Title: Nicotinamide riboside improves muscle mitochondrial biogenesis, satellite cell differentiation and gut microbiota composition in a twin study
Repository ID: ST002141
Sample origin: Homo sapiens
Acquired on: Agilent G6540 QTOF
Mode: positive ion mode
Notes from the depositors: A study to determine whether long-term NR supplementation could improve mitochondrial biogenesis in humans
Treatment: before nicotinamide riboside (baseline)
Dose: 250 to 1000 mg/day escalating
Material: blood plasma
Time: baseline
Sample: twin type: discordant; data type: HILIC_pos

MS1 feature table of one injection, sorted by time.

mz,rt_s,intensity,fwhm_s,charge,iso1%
111.092,357,4.1e2,5,-,-
203.063,358,5.3e2,16,-,-
229.199,358,5.1e2,4,-,-
708.501,358,4.9e2,18,-,-
56.049,359,1.4e3,4,-,-
147.113,359,1.0e3,13,-,-
138.056,359,7.6e2,9,-,-
309.225,359,7.6e2,2,-,-
394.164,359,7.5e2,12,-,-
546.489,359,6.9e2,4,-,-
707.490,359,6.7e2,19,-,-
173.092,359,5.3e2,4,-,-
164.029,360,1.5e3,4,-,-
176.103,360,1.0e3,8,-,-
171.076,360,9.8e2,11,-,-
226.158,360,8.6e2,12,-,-
571.461,360,6.5e2,14,-,-
203.113,360,6.4e2,10,-,-
392.288,360,8.2e2,9,-,-
600.468,360,6.3e2,67,-,-
197.090,361,8.1e2,4,-,-
210.161,361,5.6e2,7,-,-
565.567,361,4.7e2,36,-,-
155.081,361,4.6e2,31,-,-
187.107,362,1.8e3,2,-,-
129.102,362,7.5e2,4,-,-
172.955,362,3.9e2,6,-,-
182.985,362,7.4e2,11,-,-
272.232,362,5.9e2,17,-,-
184.071,362,5.7e2,7,-,-
336.322,362,5.6e2,4,-,-
664.456,363,7.2e2,21,1,43
284.295,364,1.4e3,18,-,-
262.129,364,5.4e2,6,-,-
225.131,364,5.2e2,5,-,-
316.318,364,3.9e2,12,-,-
496.420,365,1.3e3,62,-,-
171.078,365,1.0e3,5,-,-
125.986,365,7.6e2,4,-,-
237.232,365,5.2e2,15,-,-
139.050,365,4.3e2,13,-,-
280.239,365,4.1e2,3,-,-
132.101,365,1.3e3,18,-,-
138.059,365,4.8e2,7,-,-
378.329,365,3.8e2,6,-,-
780.636,366,6.7e2,13,1,55
644.493,366,6.0e2,5,-,-
541.450,366,4.5e2,18,-,-
195.186,366,4.4e2,19,-,-
184.073,367,6.7e2,9,-,-
217.120,367,6.1e2,3,-,-
382.379,367,1.2e3,30,-,-
383.398,367,8.9e2,10,-,-
358.367,367,5.1e2,13,-,-
288.290,368,1.4e3,42,-,-
367.151,368,8.3e2,4,-,-
453.402,368,5.1e2,8,-,-
312.327,368,3.9e2,3,-,-
384.347,368,9.4e2,15,-,-
90.935,368,4.2e2,7,-,-
193.142,369,6.7e2,11,-,-
141.066,369,4.0e2,17,-,-
513.419,370,5.7e2,13,-,-
340.352,370,5.1e2,15,-,-
663.453,370,1.3e3,30,-,-
317.056,370,5.9e2,16,-,-
88.039,371,7.6e2,4,-,-
56.049,371,5.5e2,7,-,-
64.015,371,1.6e3,29,-,-
223.988,371,1.1e3,10,-,-
311.315,371,6.4e2,12,-,-
413.265,371,5.8e2,24,-,-
181.134,371,5.2e2,4,-,-
336.319,371,5.0e2,5,-,-
339.345,372,1.3e3,36,-,-
365.107,373,1.1e3,5,-,-
282.280,373,4.4e2,14,-,-
300.108,373,1.6e3,2,-,-
439.383,373,8.0e2,35,-,-
395.357,373,6.1e2,16,-,-
391.341,373,4.8e2,5,-,-
172.957,373,4.7e2,5,-,-
428.336,374,5.9e2,18,-,-
145.985,374,5.6e2,8,-,-
182.136,374,4.8e2,8,-,-
256.174,374,4.7e2,4,-,-
310.310,375,2.0e3,37,-,-
436.340,375,7.3e2,20,-,-
571.460,375,6.6e2,22,-,-
708.503,375,6.1e2,7,-,-
182.962,375,4.9e2,16,-,-
378.321,375,4.4e2,4,-,-
294.205,375,4.2e2,3,-,-
540.444,375,6.3e2,4,-,-
162.125,375,4.5e2,5,-,-
145.075,375,4.1e2,6,-,-
162.076,376,9.0e2,5,-,-
469.393,376,5.6e2,23,-,-
111.056,376,4.8e2,4,-,-
383.399,376,1.1e3,9,-,-
